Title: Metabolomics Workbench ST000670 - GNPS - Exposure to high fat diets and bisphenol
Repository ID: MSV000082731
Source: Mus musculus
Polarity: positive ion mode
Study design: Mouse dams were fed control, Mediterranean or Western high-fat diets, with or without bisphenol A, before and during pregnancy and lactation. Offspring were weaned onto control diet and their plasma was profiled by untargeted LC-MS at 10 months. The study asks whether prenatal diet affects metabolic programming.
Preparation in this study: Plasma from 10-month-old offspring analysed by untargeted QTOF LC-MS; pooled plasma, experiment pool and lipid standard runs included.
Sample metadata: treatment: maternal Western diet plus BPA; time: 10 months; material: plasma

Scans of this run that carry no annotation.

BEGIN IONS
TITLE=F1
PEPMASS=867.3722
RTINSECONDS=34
451.724 5
453.167 100
454.059 14
454.080 8
454.245 8
454.291 2
454.381 10
454.411 11
454.556 29
454.722 21
454.882 19
455.058 12
455.197 1
455.381 1
867.368 21
END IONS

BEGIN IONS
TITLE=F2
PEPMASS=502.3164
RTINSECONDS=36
88.076 3
88.113 56
119.086 2
415.213 3
473.265 11
500.712 1
502.316 100
END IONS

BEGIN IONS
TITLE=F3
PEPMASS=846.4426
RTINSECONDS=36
119.086 15
135.081 6
281.139 14
295.118 4
397.201 4
413.889 2
415.211 100
416.064 2
416.243 2
416.377 1
430.859 1
432.238 46
502.316 1
846.441 24
END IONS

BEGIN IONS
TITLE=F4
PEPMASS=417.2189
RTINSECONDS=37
91.056 2
107.087 2
115.057 1
116.056 1
117.072 2
118.073 1
119.086 94
120.089 64
121.092 17
129.055 1
133.064 2
134.068 2
135.080 8
136.084 5
137.086 2
283.141 2
414.216 2
417.217 100
END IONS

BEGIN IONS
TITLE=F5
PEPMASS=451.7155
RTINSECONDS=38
119.087 2
135.078 5
136.084 2
137.085 2
165.030 2
183.040 1
229.002 7
282.145 2
283.146 4
284.147 4
298.125 1
379.108 3
417.215 9
418.220 100
435.167 14
435.217 2
435.245 14
END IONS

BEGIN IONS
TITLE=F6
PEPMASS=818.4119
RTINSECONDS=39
119.086 12
135.080 3
281.139 5
295.118 2
331.131 2
387.189 21
397.202 1
404.213 8
415.211 100
432.238 52
453.164 1
514.313 3
516.329 21
801.399 1
818.418 23
END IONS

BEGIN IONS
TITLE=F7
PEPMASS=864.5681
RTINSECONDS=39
119.085 5
135.080 2
281.139 7
295.113 2
331.127 3
387.188 24
404.209 5
413.903 3
415.211 100
416.215 6
417.217 3
432.237 37
433.241 5
434.239 3
453.167 6
454.172 2
516.326 3
818.419 20
END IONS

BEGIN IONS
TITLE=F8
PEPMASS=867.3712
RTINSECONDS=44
451.723 3
453.167 100
454.059 5
454.245 6
454.287 1
454.382 4
454.412 4
454.557 15
454.723 6
454.882 4
455.059 3
867.371 20
END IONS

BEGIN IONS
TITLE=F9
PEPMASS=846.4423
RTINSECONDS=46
119.086 10
135.080 3
281.139 8
295.118 2
397.201 2
413.888 1
415.211 100
432.238 29
846.443 15
END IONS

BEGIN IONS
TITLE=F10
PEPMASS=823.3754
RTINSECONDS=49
303.121 1
409.174 13
437.194 100
453.167 7
454.170 5
455.168 11
823.379 29
END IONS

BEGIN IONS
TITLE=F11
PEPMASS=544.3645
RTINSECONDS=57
88.077 1
88.113 23
119.086 2
129.103 1
130.099 1
184.073 2
261.111 1
263.128 1
361.275 1
438.195 2
455.167 33
455.253 10
457.281 1
471.127 2
484.118 2
488.104 2
527.186 4
544.363 100
END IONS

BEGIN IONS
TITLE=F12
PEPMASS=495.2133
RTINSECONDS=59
161.135 1
184.073 10
185.076 3
327.201 2
435.155 6
440.271 2
443.267 2
457.160 2
457.251 8
457.285 4
467.315 3
467.370 2
484.220 2
484.263 2
484.301 16
484.346 1
484.379 6
495.213 100
END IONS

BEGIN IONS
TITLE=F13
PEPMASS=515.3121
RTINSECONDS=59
59.062 29
100.114 2
119.085 3
184.072 9
185.079 2
435.149 4
435.176 2
457.249 2
484.303 6
484.321 2
484.382 3
495.213 78
495.255 4
495.334 11
497.296 6
498.265 2
513.672 3
515.311 100
END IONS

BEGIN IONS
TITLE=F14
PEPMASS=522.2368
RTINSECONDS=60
105.071 4
184.073 43
260.993 4
337.023 7
385.165 2
393.086 29
415.211 6
449.149 84
466.170 3
495.217 6
500.313 11
501.219 6
501.283 3
505.222 19
515.313 5
516.671 2
518.323 100
522.240 12
END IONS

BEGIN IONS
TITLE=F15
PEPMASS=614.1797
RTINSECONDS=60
184.072 3
230.245 2
260.993 3
337.023 9
385.164 3
393.087 28
449.149 59
495.211 3
500.311 6
505.217 9
515.310 4
518.320 26
522.230 4
522.250 4
522.276 6
522.343 4
555.168 12
614.180 100
END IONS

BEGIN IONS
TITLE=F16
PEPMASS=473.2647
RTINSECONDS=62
59.063 39
59.092 1
119.087 1
133.063 1
135.081 2
173.097 1
281.139 3
387.195 1
391.147 1
391.176 2
415.212 20
425.230 1
428.219 1
460.270 28
460.313 1
471.755 1
473.266 100
END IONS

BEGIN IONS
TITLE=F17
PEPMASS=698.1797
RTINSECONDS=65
498.149 2
521.139 8
557.165 8
579.142 1
594.168 8
612.179 3
616.178 100
617.179 1
626.159 3
638.159 5
656.170 81
676.232 4
698.179 45
END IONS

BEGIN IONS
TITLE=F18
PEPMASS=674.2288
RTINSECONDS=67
125.000 2
184.074 57
503.305 1
509.205 1
550.327 4
555.168 3
557.163 2
568.341 38
612.301 1
614.182 100
614.257 1
616.176 48
674.231 10
END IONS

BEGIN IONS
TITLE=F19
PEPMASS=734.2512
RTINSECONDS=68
557.164 1
610.141 2
614.183 2
616.177 100
656.171 2
672.142 12
674.229 21
676.233 2
714.153 5
734.253 7
END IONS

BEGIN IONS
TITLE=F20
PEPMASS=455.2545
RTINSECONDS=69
59.062 56
119.082 3
239.151 2
240.153 3
256.268 4
263.188 4
274.275 19
301.142 12
301.160 2
435.155 100
455.251 20
END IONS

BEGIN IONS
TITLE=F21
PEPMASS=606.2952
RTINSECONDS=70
104.107 2
146.981 1
162.955 1
385.272 2
407.254 4
531.246 30
547.219 22
582.293 2
590.318 45
604.361 1
606.294 100
END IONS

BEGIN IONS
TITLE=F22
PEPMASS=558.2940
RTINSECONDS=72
86.098 1
162.955 4
337.274 1
457.230 4
473.206 2
478.317 1
499.221 21
515.353 1
516.306 9
532.280 15
532.329 1
532.389 1
543.323 1
556.539 1
558.296 100
END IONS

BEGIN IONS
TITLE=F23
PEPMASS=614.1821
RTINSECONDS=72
125.002 1
184.073 36
184.094 1
499.218 4
526.330 5
532.276 1
542.608 1
544.339 100
555.166 5
558.298 18
602.326 4
602.391 7
614.180 54
END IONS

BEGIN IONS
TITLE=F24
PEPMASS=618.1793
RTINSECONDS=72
498.150 3
543.143 1
557.163 25
558.288 2
559.167 2
614.186 1
616.176 100
618.180 24
END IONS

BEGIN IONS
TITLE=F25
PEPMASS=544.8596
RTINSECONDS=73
86.098 3
104.107 6
125.000 5
184.073 100
185.076 5
483.249 2
526.328 9
527.331 4
542.322 4
END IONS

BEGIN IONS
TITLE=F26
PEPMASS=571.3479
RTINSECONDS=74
104.108 2
105.112 1
125.000 1
184.073 18
185.076 9
186.077 10
187.080 2
529.336 3
545.347 1
546.336 1
547.347 39
551.352 1
553.339 5
571.349 100
END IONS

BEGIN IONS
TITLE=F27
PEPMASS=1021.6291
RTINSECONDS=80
184.073 2
502.328 2
507.247 7
520.340 100
544.339 25
566.321 7
1021.624 48
END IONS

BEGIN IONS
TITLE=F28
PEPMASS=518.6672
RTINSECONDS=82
104.107 5
124.998 2
146.982 4
159.020 16
184.073 34
215.081 8
275.134 2
313.270 4
337.203 3
337.274 3
371.198 100
459.248 13
460.245 2
473.198 12
474.197 6
500.322 6
502.330 4
516.339 3
END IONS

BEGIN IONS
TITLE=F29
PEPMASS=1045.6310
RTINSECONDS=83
184.073 2
499.222 2
502.328 1
520.339 59
526.331 3
543.324 1
544.340 100
558.296 7
568.339 2
1045.626 78
END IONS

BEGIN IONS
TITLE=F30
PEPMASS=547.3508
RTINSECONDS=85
86.097 1
104.107 1
124.999 1
146.980 1
184.073 35
185.076 9
186.077 2
187.081 1
337.272 2
439.222 1
483.247 24
529.344 4
530.377 1
542.320 20
545.603 1
547.354 100
END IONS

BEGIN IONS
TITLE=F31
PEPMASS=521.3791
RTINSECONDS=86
86.097 3
104.108 20
105.111 6
124.999 6
184.073 100
185.076 27
258.110 2
338.277 3
444.259 2
503.332 46
519.679 5
END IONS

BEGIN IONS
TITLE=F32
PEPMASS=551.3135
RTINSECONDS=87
104.106 3
125.000 5
184.073 78
240.099 1
258.111 2
479.191 1
485.255 2
491.279 1
492.274 3
502.326 3
526.328 24
542.597 1
544.337 100
551.311 2
END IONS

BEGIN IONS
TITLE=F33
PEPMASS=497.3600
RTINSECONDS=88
86.097 2
125.000 4
184.073 100
185.076 30
314.277 1
479.331 7
495.756 1
END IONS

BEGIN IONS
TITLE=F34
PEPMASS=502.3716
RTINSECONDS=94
104.106 2
124.999 2
127.007 1
184.073 40
185.076 16
186.077 13
313.273 3
315.277 2
359.203 3
361.273 4
421.273 1
443.275 10
478.334 2
480.335 17
484.286 2
485.345 6
498.346 100
499.343 3
END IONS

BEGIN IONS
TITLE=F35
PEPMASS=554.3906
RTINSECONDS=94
104.107 2
184.073 14
475.222 7
478.330 5
496.339 100
522.355 2
534.294 33
554.392 7
END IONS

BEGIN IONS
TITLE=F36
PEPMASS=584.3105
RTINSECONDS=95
104.107 1
133.085 5
177.113 5
184.073 3
221.140 2
265.163 1
283.173 2
327.200 4
371.228 45
479.332 2
496.335 8
497.342 20
498.345 4
525.242 2
539.415 6
556.441 100
577.167 1
584.311 14
END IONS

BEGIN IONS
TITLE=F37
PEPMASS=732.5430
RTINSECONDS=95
133.085 1
177.112 1
415.254 3
459.307 1
547.335 5
583.443 2
600.466 15
621.396 100
622.999 1
732.545 36
END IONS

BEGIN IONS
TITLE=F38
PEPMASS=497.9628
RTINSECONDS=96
60.082 2
86.097 5
87.101 2
104.108 20
105.110 6
125.000 8
184.074 100
185.077 32
186.077 12
258.111 1
313.275 5
314.277 4
315.280 2
454.293 2
479.332 22
480.334 21
495.756 2
END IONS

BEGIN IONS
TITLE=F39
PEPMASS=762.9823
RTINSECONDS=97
104.107 7
184.071 1
313.275 1
475.218 1
478.328 6
496.340 4
497.340 1
498.345 2
510.353 1
515.312 3
534.294 6
575.535 1
577.371 100
616.178 2
762.980 42
END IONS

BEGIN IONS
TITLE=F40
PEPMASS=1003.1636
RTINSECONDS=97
104.108 2
184.073 2
459.248 2
478.328 3
485.781 1
496.340 31
497.345 9
510.356 2
515.314 7
518.322 15
519.326 6
762.982 96
763.485 13
926.523 2
991.671 81
992.675 71
993.679 5
1003.161 100
END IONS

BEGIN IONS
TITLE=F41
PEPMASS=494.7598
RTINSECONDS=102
88.113 2
104.107 1
133.087 6
177.112 5
184.072 9
195.122 2
221.139 1
229.003 1
239.146 4
283.174 65
435.168 2
449.198 3
451.362 25
467.207 1
468.389 100
469.370 1
477.218 2
478.330 3
END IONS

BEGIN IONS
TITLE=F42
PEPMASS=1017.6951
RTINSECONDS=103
184.073 1
478.329 1
496.339 11
504.344 1
522.355 11
599.438 1
625.454 1
834.613 1
1014.417 1
1017.684 100
END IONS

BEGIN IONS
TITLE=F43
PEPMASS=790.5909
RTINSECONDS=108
89.060 1
133.085 3
177.112 2
221.138 1
265.164 1
547.333 4
591.356 12
746.561 20
773.562 1
788.060 1
790.589 100
END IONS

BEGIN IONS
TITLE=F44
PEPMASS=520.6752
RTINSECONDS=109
104.108 4
124.999 4
184.073 100
258.112 1
327.288 2
460.254 1
461.253 3
492.341 7
496.334 1
502.331 4
510.355 66
518.320 3
518.676 1
END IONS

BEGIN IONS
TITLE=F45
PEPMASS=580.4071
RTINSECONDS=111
104.108 2
184.073 14
504.346 5
522.356 100
554.356 1
572.369 13
580.407 9
END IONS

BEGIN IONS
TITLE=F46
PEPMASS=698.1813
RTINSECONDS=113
133.086 2
177.112 2
184.075 1
459.280 13
498.151 2
521.139 11
579.145 2
594.167 10
612.178 3
617.182 1
626.160 4
638.158 5
641.485 1
644.168 1
656.169 100
658.511 45
698.181 44
END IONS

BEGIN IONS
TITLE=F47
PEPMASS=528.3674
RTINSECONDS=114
104.107 4
179.029 2
219.050 2
327.200 1
327.291 1
328.202 2
329.206 2
339.291 4
345.297 2
353.129 1
387.289 2
425.260 5
457.291 6
469.289 35
487.201 18
511.347 1
516.364 14
528.363 100
END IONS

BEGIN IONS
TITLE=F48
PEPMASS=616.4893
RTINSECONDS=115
133.086 9
177.112 6
415.254 21
416.257 19
417.260 21
498.150 13
557.163 100
558.168 6
599.464 5
614.193 7
614.482 38
616.489 83
END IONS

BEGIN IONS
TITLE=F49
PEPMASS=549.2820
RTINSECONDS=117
59.062 6
104.108 5
105.110 2
119.086 3
120.090 1
124.999 2
146.982 3
184.073 30
185.076 7
327.290 11
429.242 3
473.265 100
489.239 2
490.243 9
531.365 11
532.279 14
532.339 70
532.390 6
END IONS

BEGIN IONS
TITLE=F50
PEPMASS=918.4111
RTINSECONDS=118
510.356 21
521.141 2
532.337 3
533.337 1
591.386 100
594.165 2
638.154 1
656.170 33
918.400 47
END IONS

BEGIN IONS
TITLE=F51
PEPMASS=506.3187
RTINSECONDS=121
321.029 3
335.176 2
365.304 2
377.092 8
433.154 15
438.377 1
447.270 1
485.803 1
487.360 100
489.216 7
END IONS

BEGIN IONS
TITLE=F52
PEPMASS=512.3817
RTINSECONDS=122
86.097 2
104.107 14
105.111 5
125.000 6
184.074 100
185.077 35
186.078 17
328.292 4
493.350 15
494.351 31
510.722 3
END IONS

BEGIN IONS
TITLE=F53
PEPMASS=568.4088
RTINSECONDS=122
104.107 3
184.073 12
492.345 6
510.355 100
512.360 4
531.271 1
531.386 55
568.408 9
END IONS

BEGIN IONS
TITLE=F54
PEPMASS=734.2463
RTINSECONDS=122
184.073 5
492.343 3
510.353 32
531.386 6
557.163 2
568.343 1
568.409 3
616.177 100
630.307 1
674.228 19
676.233 2
734.251 7
END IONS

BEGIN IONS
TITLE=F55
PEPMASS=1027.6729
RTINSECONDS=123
473.266 2
496.339 4
497.341 4
510.352 2
518.321 7
532.336 11
557.164 1
616.177 59
630.306 1
674.229 7
676.229 3
734.245 3
1027.671 100
END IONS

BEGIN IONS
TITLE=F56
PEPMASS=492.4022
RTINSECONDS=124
135.116 7
223.168 8
233.189 5
251.047 9
251.201 100
307.112 15
363.172 40
419.240 23
433.156 9
433.274 5
435.165 6
436.176 18
447.231 6
457.368 5
475.209 8
475.296 47
475.377 28
492.405 25
END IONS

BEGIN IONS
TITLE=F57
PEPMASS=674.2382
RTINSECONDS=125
143.118 3
144.118 2
184.072 6
463.212 1
489.230 1
492.272 4
503.341 1
548.300 5
555.168 4
557.175 1
606.356 1
608.323 46
608.392 3
614.179 100
614.329 4
615.189 2
616.176 27
674.231 10
END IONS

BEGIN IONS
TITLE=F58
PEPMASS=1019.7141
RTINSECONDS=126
184.074 1
492.344 1
510.357 15
511.358 1
531.170 1
531.387 3
532.339 2
555.165 1
608.334 1
613.459 1
614.180 13
616.177 5
674.236 2
674.396 1
674.438 2
1016.441 1
1019.705 100
END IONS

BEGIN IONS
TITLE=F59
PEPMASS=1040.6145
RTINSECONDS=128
184.073 1
492.346 2
508.376 2
509.379 3
510.356 100
553.256 5
589.328 13
1040.623 18
END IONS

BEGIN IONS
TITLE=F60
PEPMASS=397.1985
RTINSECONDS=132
119.086 22
133.065 2
133.085 7
151.098 6
177.111 8
195.122 100
270.231 3
313.218 3
314.205 5
331.217 5
332.220 13
356.216 2
377.267 8
377.326 82
380.280 3
380.331 3
394.353 34
397.200 21
END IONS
